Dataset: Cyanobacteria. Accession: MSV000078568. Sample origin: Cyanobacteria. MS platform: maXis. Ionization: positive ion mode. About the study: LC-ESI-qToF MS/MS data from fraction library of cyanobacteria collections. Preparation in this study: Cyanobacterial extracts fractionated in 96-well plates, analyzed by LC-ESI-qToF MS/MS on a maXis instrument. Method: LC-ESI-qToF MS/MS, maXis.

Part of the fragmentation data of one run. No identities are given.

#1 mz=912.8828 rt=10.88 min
107.9646[5], 200.9716[7]
226.9501[17], 252.1942[5]
262.8975[5], 289.1362[4]
306.8951[5], 320.9083[5]
338.9179[4], 352.7964[6]
362.9226[7], 384.8813[5]
418.2586[5], 441.2910[5]
492.5732[6], 494.5655[100]
494.7523[6], 495.5705[37]
496.5680[12], 498.8980[5]
522.5914[12], 523.5926[5]
524.2896[5], 604.3356[5]
624.6631[5], 635.8761[5]
687.4489[5], 691.8344[5]
711.8024[5], 746.7923[6]
782.7943[6], 819.2677[7]
822.7181[5], 847.2242[5]
909.5979[6], 910.6319[7]

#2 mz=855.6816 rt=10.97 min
226.9496[7], 315.1554[6]
438.4984[19], 439.5059[10]
441.2968[100], 442.2993[21]
583.8737[4], 853.5841[3]
855.6791[8]

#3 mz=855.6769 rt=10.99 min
167.0471[4], 189.0184[5]
215.1286[4], 216.9219[5]
226.9516[16], 228.0664[4]
228.9570[4], 264.2682[5]
278.1179[4], 311.2264[4]
315.1561[8], 326.9438[6]
353.0891[5], 388.8463[5]
438.4459[4], 438.5012[35]
439.2506[4], 439.5016[24]
441.2943[100], 441.7474[4]
442.2981[25], 455.5045[5]
495.5619[4], 522.6021[7]
557.7475[4], 566.8787[8]
585.4379[7], 586.4543[6]
679.3098[5], 712.6244[4]
714.5013[5], 718.7799[4]
740.7222[5], 811.8199[5]
853.5155[6], 853.6630[5]

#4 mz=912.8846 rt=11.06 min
127.1511[5], 144.0630[4]
158.9577[5], 172.1040[5]
183.2348[4], 226.9523[16]
295.1575[4], 301.1616[5]
306.8875[4], 326.1493[4]
337.8412[5], 354.8758[5]
362.9279[5], 366.9033[5]
371.1398[4], 383.0752[4]
390.9966[5], 411.2279[5]
430.9084[4], 433.4221[4]
441.2892[7], 480.5540[5]
494.5645[100], 495.5658[51]
496.5708[10], 498.3001[4]
522.5940[6], 582.8870[4]
661.4439[4], 676.3154[5]
744.8566[5], 765.2675[4]
792.2109[6], 801.5717[5]
843.9997[4], 910.8909[6]

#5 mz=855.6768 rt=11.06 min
141.1230[7], 156.1089[9]
158.9607[8], 182.8902[7]
226.9517[43], 265.2585[7]
310.8687[9], 313.1787[8]
362.9282[12], 388.8521[8]
403.9324[8], 430.9088[12]
434.4462[9], 438.5086[28]
439.1885[7], 441.2964[100]
442.2953[29], 466.5173[8]
493.2522[7], 494.5495[12]
495.5804[8], 499.7229[8]
514.7712[7], 566.9000[7]
585.4440[9], 586.4410[11]
587.4742[11], 601.4517[8]
629.3725[7], 640.4764[8]
651.8720[10], 719.8552[10]
781.4466[7], 853.6388[11]
853.8876[9], 855.6679[33]

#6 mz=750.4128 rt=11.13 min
137.0368[4], 158.9597[3]
172.9568[3], 226.9488[16]
319.0717[4], 362.9191[6]
382.2819[3], 389.8729[3]
401.2099[4], 402.1952[3]
430.9198[5], 442.8693[3]
583.8741[3], 611.4624[3]
621.4300[3], 654.3185[6]
655.3081[3], 685.4497[5]
693.3593[5], 695.3464[5]
708.3033[3], 708.4410[3]
709.3799[100], 710.3840[49]
711.3810[58], 711.6180[3]
712.3798[27], 713.3857[7]
727.3944[3], 747.4847[4]
747.8382[6], 748.5789[3]
748.7020[3], 748.8349[4]
750.4044[7]

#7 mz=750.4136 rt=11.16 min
226.9496[6], 252.8766[3]
320.8573[4], 362.9314[4]
430.9051[4], 693.3405[6]
694.3479[6], 709.3787[100]
710.3794[61], 711.3770[58]
712.3755[21], 713.3877[5]
750.4172[7]

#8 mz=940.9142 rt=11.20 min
207.1093[8], 226.9494[40]
227.2494[11], 255.1227[12]
279.1011[8], 289.2438[8]
359.1814[8], 362.9220[8]
369.0294[8], 381.2069[9]
383.3551[9], 385.9080[8]
431.3230[9], 466.5346[11]
467.5410[9], 475.3155[9]
478.6714[9], 480.5538[9]
484.7304[8], 488.7704[9]
488.8232[10], 494.5679[10]
498.8961[9], 515.9904[16]
522.5944[100], 523.5963[35]
524.5876[9], 566.8798[8]
634.8780[12], 702.8477[15]
746.6708[9], 769.0592[9]
770.8676[10], 801.4689[9]
894.5907[9], 938.6746[9]

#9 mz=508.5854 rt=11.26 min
130.1152[1], 144.1420[1]
183.2135[1], 226.9462[1]
242.2832[1], 249.1816[1]
254.2880[2], 254.3134[2]
256.2574[2], 256.3044[3]
257.3026[1], 270.3133[2]
272.3203[2], 284.2937[2]
326.3582[2], 356.9791[1]
360.3831[1], 361.7900[1]
374.9808[1], 380.4234[2]
418.2792[2], 437.2641[1]
441.3002[2], 449.4386[1]
466.4940[1], 487.3340[2]
487.8086[1], 504.5360[1]
505.5021[1], 506.5630[3]
508.5800[100]

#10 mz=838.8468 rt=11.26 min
158.9625[8], 171.9371[9]
226.9508[100], 257.1941[9]
296.9421[9], 317.1259[8]
341.2158[8], 362.2293[10]
362.9172[18], 363.9322[7]
370.3546[9], 415.2916[9]
430.8449[7], 430.9074[14]
438.8763[7], 442.8675[8]
458.1986[8], 471.0910[8]
498.9008[18], 499.9015[7]
522.5913[8], 525.3432[9]
529.3289[9], 530.8274[8]
530.8687[10], 566.8829[19]
567.9051[8], 568.8976[7]
634.8667[8], 639.3494[7]
663.2684[7], 671.4439[7]
702.8681[15], 703.8881[9]
770.8582[10], 824.5236[8]

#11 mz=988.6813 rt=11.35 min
144.1370[8], 146.1176[10]
158.9619[8], 159.9671[7]
164.9214[7], 211.9323[8]
226.9526[13], 227.9528[8]
242.9209[12], 301.2098[8]
317.2033[9], 342.2231[10]
362.9678[7], 399.2018[7]
430.9082[10], 437.1468[10]
446.8969[8], 475.0904[8]
494.5542[8], 508.5813[9]
522.5358[8], 522.5942[17]
523.6045[8], 560.5012[8]
613.8893[8], 628.8380[7]
709.3750[91], 709.6260[7]
710.3856[43], 711.3787[100]
712.3901[23], 718.8575[7]
885.7731[8], 919.7881[9]
925.6226[8], 986.8501[9]

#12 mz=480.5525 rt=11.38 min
99.1313[2], 128.9501[2]
183.0885[2], 201.8575[2]
207.9531[2], 212.2387[2]
226.9472[6], 242.9235[2]
252.0570[2], 257.2670[1]
266.9521[2], 280.2920[2]
286.3069[2], 298.1867[2]
314.0953[2], 334.1511[1]
337.3386[1], 338.0775[2]
344.2242[2], 349.2796[2]
369.0130[2], 372.0167[2]
416.8491[2], 424.8563[2]
437.3281[2], 441.2975[5]
464.9222[2], 465.1283[1]
474.0868[2], 477.1278[1]
477.3735[2], 478.4995[3]
480.5473[100]

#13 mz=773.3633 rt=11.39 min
119.0882[14], 147.1135[22]
148.1159[12], 158.9653[21]
161.1240[12], 189.1601[23]
226.9483[100], 227.9531[14]
300.7873[13], 336.9175[12]
360.9466[30], 361.9431[14]
362.9228[26], 363.9353[17]
370.9119[15], 405.8489[14]
416.3982[12], 417.0080[45]
430.9149[50], 432.9312[15]
436.9702[12], 437.1980[20]
463.2457[15], 467.0987[14]
473.0670[68], 474.6547[14]
475.0815[13], 498.9019[25]
498.9556[12], 522.5861[18]
563.4053[11], 566.8902[55]
567.8853[12], 605.1498[12]
634.8707[21], 702.8632[18]

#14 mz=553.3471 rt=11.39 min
135.0532[4], 135.1110[4]
159.9690[4], 163.1439[5]
215.0636[4], 226.9529[10]
282.3117[4], 298.3483[5]
325.3539[4], 355.9061[5]
360.3583[4], 364.9180[4]
385.1285[4], 441.2153[6]
441.2588[5], 443.2266[4]
445.4572[4], 452.4792[4]
466.1891[4], 483.3277[5]
485.3612[4], 485.9568[4]
497.2757[100], 498.2790[48]
499.2824[4], 508.5357[6]
508.5782[4], 509.4000[5]
515.2766[6], 525.8375[4]
535.5120[4], 538.2817[4]
550.6290[12], 551.2682[4]
551.6267[10], 553.3412[5]

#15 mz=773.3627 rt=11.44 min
91.0587[12], 134.1042[12]
147.1166[24], 158.9636[29]
215.1076[11], 224.1987[12]
226.9473[100], 268.9691[11]
289.0976[23], 295.0879[15]
301.1673[10], 322.3239[10]
334.8211[12], 360.9479[12]
362.9246[24], 385.2466[15]
401.2233[19], 417.0046[28]
430.9098[50], 431.9119[24]
441.2981[11], 469.9401[12]
473.0787[16], 474.0718[18]
495.5738[11], 498.9016[23]
522.5910[18], 529.1310[27]
566.8904[21], 634.8605[17]
685.4014[10], 702.8511[19]
706.6573[11], 770.6782[12]
770.8886[11], 771.4540[15]

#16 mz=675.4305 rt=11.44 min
132.9864[8], 146.1123[8]
158.9635[8], 160.0773[9]
222.9071[7], 226.9526[15]
261.1050[8], 261.1468[9]
307.1797[8], 362.9277[11]
376.3032[9], 419.1975[10]
424.3233[9], 472.8981[7]
522.9435[8], 533.3221[7]
582.9904[8], 592.5448[8]
604.4110[9], 613.8082[8]
635.0803[8], 642.4146[11]
649.9635[8], 663.4262[5]
670.6463[9], 671.6241[8]
672.4722[8], 672.6108[13]
675.4219[100]

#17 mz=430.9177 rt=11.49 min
127.0697[7], 158.9607[22]
159.9639[7], 184.8902[8]
226.9488[100], 227.0686[6]
227.2417[4], 227.9465[7]
252.8696[6], 292.9648[7]
296.9643[8], 297.0981[7]
297.3280[6], 303.1599[7]
320.8609[7], 428.3093[6]
429.3068[6]

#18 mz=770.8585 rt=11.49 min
147.1108[15], 158.9643[40]
226.9481[100], 240.8061[8]
266.7992[9], 277.1375[11]
291.1993[8], 321.3095[9]
345.1663[9], 360.9388[14]
362.9224[37], 401.2274[10]
417.0103[21], 418.0132[14]
430.9088[34], 431.9192[10]
431.9362[13], 473.0631[36]
475.0926[11], 481.5110[8]
491.8760[10], 498.8176[10]
498.9032[36], 502.4873[8]
516.5585[8], 529.1371[9]
549.0953[13], 566.8818[25]
605.1741[10], 634.8643[18]
691.5005[10], 701.0013[12]
702.8636[12], 706.6232[10]
767.4622[10], 768.4385[8]

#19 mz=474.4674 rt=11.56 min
130.9673[3], 158.9662[3]
173.1232[3], 174.1093[3]
201.0045[4], 226.9479[5]
268.9561[3], 269.9563[3]
270.9776[3], 288.0334[3]
308.8739[3], 336.8272[3]
336.9278[4], 337.1597[3]
337.8545[3], 395.1662[3]
404.9595[3], 418.2037[3]
430.8427[3], 436.9622[3]
438.2904[4], 459.8678[3]
471.1049[2], 471.3315[8]
472.1027[5], 472.3300[3]
472.3730[2], 472.4814[12]
474.4630[100]

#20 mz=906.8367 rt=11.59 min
155.0438[9], 158.9618[12]
160.9682[8], 226.9495[100]
243.9370[8], 294.9411[9]
353.2541[12], 362.9293[35]
395.1875[9], 430.9109[15]
431.9647[9], 442.9130[8]
452.4861[9], 489.3390[8]
492.2450[12], 498.9030[9]
509.4787[9], 520.2221[8]
521.2584[17], 522.5906[11]
566.8697[12], 577.2591[11]
582.2625[10], 606.2897[11]
634.8701[36], 635.8834[10]
702.8605[23], 764.3758[10]
770.8501[25], 771.7399[8]
771.9168[8], 772.8738[9]
838.8367[20], 887.5569[12]
903.5591[36], 904.5715[27]

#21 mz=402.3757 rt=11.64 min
90.9737[5], 119.0859[7]
132.0804[10], 133.0864[5]
134.0911[12], 150.0898[41]
151.0925[11], 305.1335[5]
376.9685[5], 400.2263[6]
400.3046[4], 402.3751[100]

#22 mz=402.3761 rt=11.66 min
132.0770[7], 146.9100[6]
150.0889[28], 151.0961[6]
333.0250[6], 400.2039[5]
400.2676[6], 402.3717[100]

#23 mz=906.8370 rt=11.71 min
158.9627[8], 226.9505[100]
228.9540[4], 294.9417[8]
331.2371[5], 352.8051[5]
362.9288[28], 430.9153[20]
431.9065[7], 456.3377[4]
460.2108[4], 472.9178[6]
483.3470[4], 493.1767[6]
494.5687[5], 498.9016[19]
499.8898[5], 538.2552[6]
558.2414[5], 566.8900[21]
567.9103[6], 634.8749[39]
641.1639[5], 661.3219[6]
669.1802[7], 702.8614[26]
703.9268[6], 736.8381[5]
770.8553[24], 814.7151[5]
838.8282[12], 840.8448[6]
853.5048[4], 857.7299[6]
903.5602[12], 904.5501[13]

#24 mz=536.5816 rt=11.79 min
100.0749[4], 172.1633[5]
226.9504[4], 252.8762[4]
256.2538[4], 263.0931[4]
271.3179[6], 282.3162[6]
284.2922[26], 315.8353[4]
322.2952[4], 328.9469[4]
336.9308[5], 340.3578[5]
348.3727[4], 384.4226[4]
401.1234[4], 409.2243[6]
452.4793[4], 453.7710[4]
453.8230[4], 454.8025[4]
465.8075[3], 469.3232[4]
488.8175[5], 492.5405[6]
496.5223[4], 520.5773[4]
533.3712[4], 534.5536[7]
536.5739[100]

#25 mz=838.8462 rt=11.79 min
195.1388[12], 219.8095[8]
226.8979[7], 226.9482[100]
227.9475[8], 227.9550[6]
268.9723[7], 279.2501[10]
294.9386[8], 295.9364[8]
326.8745[7], 358.2381[8]
362.9226[15], 379.9129[10]
430.9117[19], 431.9174[7]
434.9050[9], 494.5639[7]
498.8955[18], 523.5995[6]
563.4679[6], 566.8847[48]
567.8889[13], 582.5770[7]
634.8804[31], 635.8726[6]
670.1669[7], 702.8667[26]
703.8604[5], 704.8464[6]
708.3779[7], 708.6057[7]
770.8493[14], 772.5718[9]
787.8606[7]

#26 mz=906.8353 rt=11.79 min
158.9591[19], 226.9491[100]
227.9557[17], 243.9453[9]
294.9373[17], 296.9919[8]
311.3027[10], 344.9189[11]
362.9226[15], 367.1573[9]
420.8862[8], 428.2066[8]
430.9110[26], 434.9050[9]
498.8992[19], 522.5947[11]
523.1573[8], 537.2224[8]
542.9257[9], 547.2695[8]
555.2326[14], 556.2520[9]
566.8746[22], 576.2643[8]
587.4442[9], 606.2620[8]
606.9483[9], 630.5938[9]
634.8644[12], 702.8564[21]
770.8439[16], 771.8457[9]
772.8650[8], 886.5696[10]
903.5547[21], 904.5564[9]

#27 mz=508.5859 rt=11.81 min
105.0704[1], 126.8531[1]
130.1267[1], 144.0825[1]
158.9592[1], 194.1127[1]
200.9437[1], 226.2403[1]
226.9473[2], 229.2356[1]
241.2993[1], 256.2640[2]
256.3007[1], 258.3120[1]
265.7910[1], 268.2956[1]
270.3149[1], 307.9740[1]
318.9686[1], 320.8625[1]
361.7791[1], 371.1717[1]
378.1755[1], 408.2492[1]
417.8320[1], 442.2441[1]
458.7702[1], 459.8111[1]
469.8008[1], 475.2740[2]
478.5340[1], 497.3731[1]
505.5303[1], 506.5277[3]
506.5677[3], 508.5810[100]

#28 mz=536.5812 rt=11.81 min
200.1995[5], 256.2616[5]
270.3305[5], 284.2912[17]
285.8159[5], 286.3141[5]
294.9462[6], 302.8677[8]
326.3407[5], 329.2199[5]
336.9263[4], 338.3471[5]
351.8087[6], 362.9196[5]
363.7808[5], 366.3897[6]
374.8117[5], 386.3946[7]
465.9604[5], 470.7806[5]
492.5627[6], 493.4214[5]
520.5742[4], 521.5831[3]
533.3228[14], 533.5414[5]
533.9440[3], 534.4109[5]
534.5957[8], 536.5771[100]

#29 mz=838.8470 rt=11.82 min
123.0883[7], 158.9644[24]
195.2486[8], 226.9510[100]
227.9619[15], 242.9163[7]
260.8880[7], 263.9835[8]
326.9378[8], 349.9855[7]
362.9262[47], 379.9193[7]
430.9121[53], 431.9146[9]
451.2216[8], 498.9012[18]
515.8840[8], 566.8887[47]
567.8855[14], 568.8749[7]
592.8345[7], 599.8532[10]
601.1896[7], 608.4636[7]
624.8035[8], 634.8814[29]
641.5161[7], 661.6196[7]
680.4125[7], 702.8634[56]
703.8662[11], 770.8537[22]
772.0459[8], 835.5884[10]
836.6633[7], 838.8508[8]

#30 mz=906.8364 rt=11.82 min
165.1316[9], 226.9500[100]
227.9553[8], 265.9631[10]
295.0932[8], 343.8980[12]
345.1578[9], 356.2804[10]
357.1714[9], 362.9227[27]
430.9134[53], 447.9297[9]
460.2892[9], 498.9013[9]
500.9306[9], 515.2242[9]
515.2603[11], 566.8913[15]
569.2686[10], 575.2537[20]
576.2811[10], 581.2413[9]
613.2418[12], 634.8802[16]
661.3088[9], 670.3466[9]
694.3665[9], 702.8692[15]
714.7486[9], 728.5166[9]
770.8486[31], 772.6489[9]
774.5286[13], 838.8359[21]
874.3854[10], 903.5770[9]
